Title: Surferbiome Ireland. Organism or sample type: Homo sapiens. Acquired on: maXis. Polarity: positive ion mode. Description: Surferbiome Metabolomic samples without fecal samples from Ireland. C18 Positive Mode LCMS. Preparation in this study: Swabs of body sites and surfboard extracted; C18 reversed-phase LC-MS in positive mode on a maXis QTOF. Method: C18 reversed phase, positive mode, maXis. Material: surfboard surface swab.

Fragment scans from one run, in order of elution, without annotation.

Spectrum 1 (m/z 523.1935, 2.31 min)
185.081: 9, 209.079: 16, 209.114: 5, 244.128: 7, 251.121: 17, 270.137: 6, 279.117: 6, 283.115: 6, 297.167: 5, 299.146: 7, 307.121: 6, 317.165: 5, 328.090: 10, 337.105: 100, 337.148: 19, 337.745: 6, 338.109: 12, 339.174: 7

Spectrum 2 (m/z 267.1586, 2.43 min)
95.049: 34, 99.047: 36, 111.046: 34, 149.098: 33, 151.076: 67, 151.115: 33, 176.948: 33, 185.088: 32, 185.116: 60, 187.087: 58, 205.119: 41, 209.081: 89, 209.114: 41, 210.078: 36, 231.135: 100, 233.160: 33, 249.149: 69, 251.126: 43

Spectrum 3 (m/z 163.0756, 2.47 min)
91.054: 14, 105.033: 41, 105.045: 18, 106.035: 25, 108.036: 22, 122.017: 13, 124.052: 14, 125.093: 17, 126.978: 14, 131.051: 23, 132.059: 11, 155.107: 15, 159.068: 18, 163.077: 100

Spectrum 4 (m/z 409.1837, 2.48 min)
146.061: 14, 181.014: 14, 186.167: 16, 190.085: 16, 191.141: 15, 194.121: 14, 207.088: 17, 215.113: 15, 224.094: 15, 229.145: 16, 232.155: 16, 278.162: 59, 279.168: 19, 281.140: 16, 373.153: 15, 400.178: 15, 407.191: 27, 409.182: 100

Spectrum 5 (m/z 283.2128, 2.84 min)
99.042: 8, 111.079: 6, 112.087: 49, 123.043: 11, 125.061: 6, 141.092: 7, 167.106: 6, 183.100: 9, 225.109: 9, 229.125: 6, 231.141: 6, 247.132: 7, 247.158: 7, 265.142: 39, 266.148: 8, 267.169: 8, 268.200: 7, 283.214: 100

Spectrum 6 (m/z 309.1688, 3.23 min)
127.115: 13, 141.090: 17, 143.106: 13, 149.106: 14, 163.078: 15, 170.093: 13, 173.095: 12, 203.110: 16, 233.149: 12, 237.032: 13, 275.169: 14, 283.806: 13, 291.166: 16, 291.190: 16, 292.188: 17, 293.162: 12, 307.152: 100, 309.166: 63

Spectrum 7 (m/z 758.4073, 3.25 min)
195.099: 15, 197.129: 18, 217.131: 23, 227.102: 64, 229.119: 16, 245.129: 39, 247.125: 15, 331.114: 15, 335.177: 16, 341.152: 14, 344.180: 100, 345.179: 15, 445.108: 16, 491.257: 17, 588.304: 26, 589.302: 16, 755.440: 17, 758.406: 50

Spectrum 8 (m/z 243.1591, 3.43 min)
86.095: 43, 97.022: 47, 97.065: 41, 109.105: 48, 151.106: 42, 155.109: 41, 161.069: 40, 163.120: 67, 164.150: 42, 167.108: 49, 181.121: 71, 199.090: 42, 207.081: 43, 209.156: 100, 209.954: 39, 224.141: 43, 227.124: 40, 243.163: 48

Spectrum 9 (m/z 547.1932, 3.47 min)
181.047: 6, 191.070: 6, 227.127: 6, 233.079: 19, 251.163: 6, 265.145: 6, 271.153: 6, 278.118: 6, 307.159: 5, 333.168: 7, 337.105: 100, 337.162: 8, 338.108: 16, 341.121: 6, 345.128: 5, 377.195: 6, 385.182: 5, 395.163: 6

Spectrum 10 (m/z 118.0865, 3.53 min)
89.061: 15, 118.088: 100

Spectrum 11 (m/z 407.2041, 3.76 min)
125.097: 10, 151.110: 9, 225.112: 10, 227.130: 23, 229.104: 10, 233.076: 15, 233.119: 8, 245.138: 13, 246.143: 9, 251.124: 17, 265.142: 10, 373.190: 12, 374.196: 8, 389.174: 8, 391.209: 14, 405.186: 10, 405.225: 10, 407.205: 100

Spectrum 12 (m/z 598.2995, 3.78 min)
83.050: 4, 135.085: 5, 184.074: 100, 185.077: 8, 283.168: 7, 308.179: 5, 337.106: 5, 339.185: 5, 596.348: 6, 598.300: 41

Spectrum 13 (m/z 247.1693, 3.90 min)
97.069: 67, 98.068: 56, 99.043: 62, 105.071: 70, 109.066: 70, 127.111: 56, 153.128: 54, 175.150: 55, 187.082: 56, 201.084: 62, 204.060: 59, 211.169: 78, 216.088: 58, 219.187: 64, 226.110: 70, 229.146: 70, 235.120: 64, 247.167: 100

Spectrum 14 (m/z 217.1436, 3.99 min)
85.023: 27, 95.089: 23, 105.069: 24, 107.079: 23, 109.109: 32, 135.118: 34, 153.127: 22, 155.147: 22, 163.110: 22, 165.127: 21, 175.168: 22, 176.098: 27, 183.103: 33, 193.924: 25, 194.944: 23, 199.135: 38, 209.068: 21, 217.147: 100

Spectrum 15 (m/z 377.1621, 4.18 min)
95.086: 53, 109.107: 33, 125.094: 33, 125.847: 34, 143.116: 33, 149.094: 42, 163.109: 32, 177.126: 48, 223.187: 33, 242.192: 47, 251.190: 35, 258.103: 100, 277.089: 33, 277.176: 40, 305.153: 44, 359.247: 50, 375.177: 46, 375.215: 60

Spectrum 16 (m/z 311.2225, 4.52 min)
111.078: 36, 111.115: 26, 113.058: 29, 121.102: 28, 137.097: 32, 155.108: 28, 159.122: 34, 163.077: 33, 195.100: 26, 235.178: 30, 259.174: 26, 273.186: 26, 275.199: 48, 277.189: 28, 291.200: 34, 293.170: 32, 293.213: 68, 311.219: 100

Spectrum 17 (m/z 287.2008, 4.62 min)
95.085: 99, 105.036: 42, 105.069: 41, 109.100: 48, 117.057: 40, 133.101: 100, 149.130: 40, 155.109: 85, 165.087: 46, 177.118: 43, 179.149: 42, 184.119: 39, 185.110: 40, 223.163: 42, 251.166: 43, 254.198: 52, 270.183: 42, 287.204: 79

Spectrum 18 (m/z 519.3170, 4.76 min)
157.086: 47, 193.050: 49, 213.105: 43, 217.140: 38, 233.079: 50, 245.139: 78, 265.141: 44, 283.150: 38, 345.229: 46, 359.200: 49, 387.241: 93, 483.296: 63, 484.371: 38, 485.268: 37, 499.286: 37, 501.306: 100, 502.311: 64, 517.303: 90

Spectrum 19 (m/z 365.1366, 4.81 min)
103.898: 17, 105.012: 19, 107.084: 27, 127.106: 16, 151.132: 19, 161.093: 17, 167.071: 16, 167.104: 24, 197.133: 25, 227.149: 17, 271.203: 23, 289.212: 22, 302.184: 16, 317.207: 36, 329.184: 17, 333.213: 25, 346.210: 19, 365.136: 100

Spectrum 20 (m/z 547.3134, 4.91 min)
135.079: 20, 166.094: 20, 171.101: 27, 172.106: 23, 199.096: 22, 227.132: 20, 245.139: 24, 261.114: 23, 307.179: 20, 337.106: 100, 338.108: 24, 387.207: 22, 387.242: 31, 415.236: 30, 511.287: 20, 529.301: 23, 545.300: 21, 545.329: 21

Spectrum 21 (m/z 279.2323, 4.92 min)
81.073: 19, 93.070: 15, 95.083: 30, 101.057: 17, 101.085: 18, 137.134: 16, 143.114: 16, 157.099: 16, 176.111: 19, 181.129: 16, 190.085: 19, 203.082: 15, 205.091: 17, 205.158: 24, 233.222: 15, 261.227: 24, 277.178: 24, 279.236: 100

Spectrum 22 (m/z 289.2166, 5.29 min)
95.084: 14, 116.064: 13, 143.087: 17, 143.107: 11, 155.073: 12, 159.081: 17, 169.164: 13, 172.116: 15, 179.150: 14, 183.085: 12, 215.146: 15, 229.155: 29, 236.243: 11, 245.202: 13, 260.120: 12, 271.206: 25, 273.195: 18, 289.219: 100

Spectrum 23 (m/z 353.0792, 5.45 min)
93.069: 21, 97.065: 43, 121.103: 21, 127.078: 19, 149.099: 21, 151.115: 19, 153.086: 21, 155.107: 27, 163.072: 26, 175.129: 18, 185.027: 24, 205.163: 22, 213.161: 19, 221.158: 21, 279.228: 27, 291.238: 25, 351.188: 23, 353.076: 100

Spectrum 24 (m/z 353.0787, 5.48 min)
105.030: 27, 109.113: 26, 111.082: 26, 119.084: 28, 127.073: 47, 134.105: 27, 153.093: 30, 171.114: 30, 179.139: 25, 189.129: 42, 193.129: 28, 221.151: 30, 238.180: 29, 279.240: 38, 313.307: 28, 351.208: 40, 351.292: 25, 353.077: 100

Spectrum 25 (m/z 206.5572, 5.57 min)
95.083: 33, 105.034: 100, 106.037: 28, 107.089: 35, 109.028: 33, 149.096: 32, 160.957: 39, 161.012: 48, 163.115: 35, 164.101: 35, 165.114: 33, 176.962: 39, 178.106: 36, 178.998: 36, 195.047: 49, 196.050: 42, 196.117: 40, 197.011: 42

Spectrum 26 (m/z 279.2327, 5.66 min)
81.070: 61, 95.084: 52, 97.063: 44, 97.101: 47, 107.085: 35, 111.116: 58, 123.117: 57, 127.099: 35, 137.131: 35, 167.138: 45, 179.143: 47, 193.157: 47, 207.172: 56, 245.227: 49, 261.190: 56, 263.238: 86, 277.241: 35, 279.235: 100

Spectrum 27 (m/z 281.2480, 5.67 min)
83.087: 65, 85.097: 37, 95.085: 46, 97.102: 53, 107.086: 41, 110.108: 46, 119.084: 45, 123.081: 46, 123.116: 60, 125.099: 49, 133.097: 36, 135.120: 44, 149.132: 66, 161.134: 63, 165.129: 49, 245.226: 75, 263.236: 75, 281.250: 100

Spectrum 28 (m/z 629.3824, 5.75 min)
137.137: 5, 149.060: 21, 150.063: 5, 167.109: 4, 185.129: 5, 187.110: 37, 199.111: 4, 269.191: 6, 271.209: 5, 315.117: 6, 315.196: 100, 316.200: 18, 317.177: 4, 317.207: 19, 318.212: 5, 337.103: 7, 609.411: 4, 613.368: 5

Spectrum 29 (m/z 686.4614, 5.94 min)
89.060: 18, 119.084: 20, 133.084: 24, 181.106: 20, 187.109: 19, 221.138: 31, 257.138: 25, 271.207: 19, 283.123: 22, 301.218: 100, 302.218: 18, 313.188: 19, 335.217: 32, 351.206: 25, 352.253: 48, 365.135: 25, 365.262: 25, 684.383: 18

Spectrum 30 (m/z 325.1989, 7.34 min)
86.974: 9, 91.053: 8, 97.065: 9, 127.120: 9, 129.090: 12, 149.128: 10, 151.115: 9, 154.148: 8, 165.094: 9, 171.978: 10, 177.168: 10, 189.083: 8, 263.288: 9, 269.142: 8, 278.227: 11, 289.179: 8, 291.279: 11, 325.198: 100

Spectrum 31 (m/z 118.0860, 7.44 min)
94.942: 8, 118.086: 100

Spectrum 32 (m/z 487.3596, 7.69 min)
107.089: 10, 109.101: 19, 123.042: 10, 142.183: 11, 151.151: 9, 193.133: 10, 213.112: 19, 229.135: 9, 231.120: 20, 232.124: 9, 313.274: 10, 425.342: 11, 426.337: 11, 469.347: 29, 471.340: 12, 485.336: 15, 485.371: 20, 487.360: 100

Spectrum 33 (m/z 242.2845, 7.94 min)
143.104: 15, 149.101: 16, 202.187: 17, 208.766: 2, 210.993: 17, 215.129: 23, 223.095: 26, 223.282: 18, 242.286: 100

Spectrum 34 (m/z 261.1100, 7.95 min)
95.085: 15, 118.055: 11, 137.167: 12, 142.083: 8, 148.929: 12, 157.016: 8, 165.871: 6, 203.113: 7, 206.867: 14, 215.022: 11, 219.096: 8, 225.148: 7, 227.163: 14, 244.089: 15, 244.157: 7, 261.109: 100

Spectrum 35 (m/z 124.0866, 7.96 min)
118.956: 5, 124.087: 100

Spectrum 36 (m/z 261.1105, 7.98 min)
88.075: 1, 92.986: 1, 133.100: 10, 136.863: 8, 165.096: 8, 177.102: 10, 184.143: 8, 207.135: 11, 210.003: 10, 213.024: 10, 253.732: 2, 261.112: 100

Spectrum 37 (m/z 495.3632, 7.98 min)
95.085: 20, 123.116: 17, 143.110: 17, 150.100: 18, 161.151: 17, 167.110: 23, 183.106: 17, 197.235: 16, 211.137: 16, 215.128: 17, 241.200: 15, 295.224: 15, 333.313: 15, 385.346: 19, 437.323: 15, 477.375: 21, 493.346: 27, 495.356: 100

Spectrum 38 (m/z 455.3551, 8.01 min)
97.098: 59, 107.083: 51, 109.067: 63, 127.072: 52, 137.138: 55, 157.086: 87, 163.120: 54, 169.115: 52, 177.120: 54, 199.135: 50, 203.157: 50, 231.213: 50, 296.217: 62, 310.142: 53, 396.369: 54, 413.372: 66, 441.331: 53, 453.335: 100

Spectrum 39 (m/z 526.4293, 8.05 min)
97.065: 28, 109.100: 53, 115.111: 34, 125.095: 29, 133.086: 53, 134.089: 51, 169.112: 28, 169.130: 28, 203.107: 31, 247.986: 26, 255.190: 26, 268.190: 31, 291.336: 28, 295.258: 26, 315.288: 30, 509.402: 65, 517.883: 30, 526.422: 100

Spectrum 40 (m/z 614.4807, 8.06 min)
89.059: 40, 123.117: 26, 133.087: 42, 142.166: 28, 149.164: 33, 175.095: 39, 185.113: 27, 205.129: 26, 261.132: 34, 277.235: 26, 299.151: 26, 309.162: 26, 318.203: 29, 409.344: 27, 579.472: 31, 596.495: 28, 612.492: 42, 614.484: 100

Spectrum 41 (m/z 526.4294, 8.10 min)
125.136: 38, 133.086: 99, 135.117: 36, 177.113: 50, 204.105: 41, 213.111: 50, 295.227: 51, 309.218: 38, 327.201: 39, 341.205: 38, 484.353: 39, 489.426: 39, 507.417: 100, 509.401: 51, 523.359: 48, 523.391: 41, 524.417: 75, 526.425: 81

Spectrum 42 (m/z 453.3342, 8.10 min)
85.104: 27, 139.109: 32, 149.130: 27, 169.161: 25, 173.153: 30, 188.155: 28, 189.197: 29, 195.122: 27, 201.163: 27, 213.178: 26, 224.212: 25, 235.190: 26, 239.152: 27, 242.198: 27, 437.343: 25, 451.273: 34, 451.332: 31, 453.330: 100

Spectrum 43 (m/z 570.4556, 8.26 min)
112.088: 12, 131.072: 13, 133.087: 26, 162.096: 17, 175.094: 15, 177.114: 14, 217.101: 13, 257.214: 19, 267.263: 12, 274.240: 18, 295.234: 13, 337.098: 13, 337.274: 23, 345.349: 13, 373.272: 12, 454.702: 13, 553.427: 26, 570.455: 100

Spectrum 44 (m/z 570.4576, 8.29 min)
87.045: 19, 125.133: 19, 127.144: 19, 133.086: 50, 152.114: 20, 168.034: 18, 217.103: 25, 232.127: 23, 257.213: 26, 267.266: 37, 312.296: 19, 313.299: 22, 411.365: 28, 537.406: 24, 553.432: 36, 554.430: 29, 563.357: 18, 570.459: 100

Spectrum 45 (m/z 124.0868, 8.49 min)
123.088: 19, 123.115: 4, 124.036: 13, 124.088: 100, 124.115: 6

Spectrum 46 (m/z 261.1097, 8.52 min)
81.096: 7, 88.058: 11, 90.979: 12, 110.916: 5, 125.037: 9, 128.114: 9, 141.066: 11, 160.070: 4, 165.147: 9, 174.054: 15, 199.115: 10, 216.997: 6, 227.166: 9, 259.099: 8, 261.112: 100

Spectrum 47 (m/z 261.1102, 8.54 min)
93.068: 9, 119.086: 9, 127.039: 10, 183.133: 3, 191.070: 9, 202.210: 4, 203.130: 10, 207.227: 6, 209.150: 8, 222.789: 12, 222.822: 2, 227.124: 12, 227.160: 5, 234.103: 7, 261.112: 100

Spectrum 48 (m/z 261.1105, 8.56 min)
111.077: 8, 127.072: 10, 152.924: 5, 184.014: 9, 185.094: 8, 191.102: 7, 192.118: 8, 214.876: 6, 222.872: 7, 225.145: 7, 243.121: 7, 243.161: 6, 244.123: 1, 245.167: 6, 261.112: 100

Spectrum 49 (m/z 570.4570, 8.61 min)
125.064: 29, 128.150: 30, 133.086: 31, 166.088: 31, 178.119: 29, 179.115: 29, 215.136: 36, 221.140: 41, 230.156: 29, 257.218: 46, 284.281: 31, 295.230: 59, 307.271: 29, 451.342: 35, 553.430: 60, 554.430: 48, 568.476: 47, 570.455: 100

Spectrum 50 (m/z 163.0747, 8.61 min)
95.050: 21, 105.034: 78, 106.853: 31, 117.053: 37, 123.077: 27, 145.087: 20, 147.091: 46, 163.077: 100

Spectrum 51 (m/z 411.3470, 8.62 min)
95.084: 26, 97.101: 12, 111.117: 14, 130.084: 15, 137.135: 13, 144.097: 12, 155.040: 13, 155.144: 13, 160.120: 14, 161.098: 14, 175.163: 13, 189.159: 12, 201.160: 12, 215.179: 14, 311.712: 13, 366.292: 12, 395.372: 28, 411.347: 100

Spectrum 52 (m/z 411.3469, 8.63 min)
81.071: 20, 95.104: 21, 115.038: 19, 149.132: 19, 157.101: 20, 159.116: 28, 187.152: 23, 213.108: 20, 241.197: 21, 250.258: 21, 255.206: 23, 277.121: 26, 353.325: 20, 378.329: 20, 395.337: 19, 409.349: 23, 409.766: 20, 411.349: 100

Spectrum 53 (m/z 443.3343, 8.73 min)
101.079: 8, 117.090: 7, 127.043: 7, 127.066: 6, 132.108: 7, 179.068: 6, 179.184: 6, 180.074: 6, 239.207: 6, 243.136: 6, 259.067: 5, 296.263: 6, 315.094: 7, 333.113: 10, 411.345: 9, 424.387: 6, 441.301: 19, 443.333: 100

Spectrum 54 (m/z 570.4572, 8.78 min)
113.134: 12, 133.085: 49, 147.083: 14, 178.116: 12, 185.110: 12, 203.028: 12, 257.209: 36, 268.265: 12, 271.202: 16, 298.192: 12, 337.266: 13, 340.285: 12, 423.365: 12, 451.238: 12, 553.424: 13, 554.448: 12, 556.203: 13, 570.453: 100

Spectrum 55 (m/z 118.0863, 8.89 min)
101.399: 25, 118.085: 100

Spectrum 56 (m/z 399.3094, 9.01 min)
101.059: 11, 127.108: 8, 134.100: 8, 168.044: 7, 238.881: 8, 243.099: 8, 261.117: 8, 310.142: 8, 311.287: 7, 337.095: 8, 342.738: 8, 344.127: 7, 351.985: 8, 383.324: 9, 387.358: 7, 397.282: 11, 397.379: 16, 399.307: 100

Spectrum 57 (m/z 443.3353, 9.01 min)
127.084: 5, 133.103: 5, 149.055: 6, 158.960: 6, 161.093: 5, 177.030: 5, 179.071: 10, 187.114: 5, 187.166: 6, 201.164: 5, 203.132: 5, 341.999: 5, 355.226: 5, 360.196: 5, 391.383: 5, 423.369: 7, 441.377: 11, 443.332: 100

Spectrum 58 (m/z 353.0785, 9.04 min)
90.059: 31, 113.092: 32, 123.078: 36, 131.072: 27, 162.063: 34, 181.087: 28, 216.134: 26, 233.031: 37, 290.079: 29, 291.160: 25, 302.153: 32, 312.200: 34, 319.222: 28, 332.052: 36, 335.301: 39, 336.263: 42, 351.214: 100, 353.080: 60

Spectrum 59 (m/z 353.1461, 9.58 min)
89.076: 26, 90.990: 31, 117.112: 39, 153.118: 24, 221.960: 31, 226.997: 28, 227.998: 19, 307.072: 23, 320.207: 26, 331.355: 21, 333.272: 53, 334.364: 67, 335.315: 22, 336.393: 34, 351.238: 57, 351.281: 100, 351.327: 22, 353.145: 95

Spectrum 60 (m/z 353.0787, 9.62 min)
86.101: 34, 101.956: 33, 133.087: 29, 135.115: 37, 148.941: 30, 151.105: 38, 152.102: 29, 165.170: 27, 174.096: 28, 216.924: 81, 226.951: 28, 244.083: 28, 256.116: 28, 281.113: 27, 333.202: 37, 351.172: 89, 351.216: 100, 353.078: 41
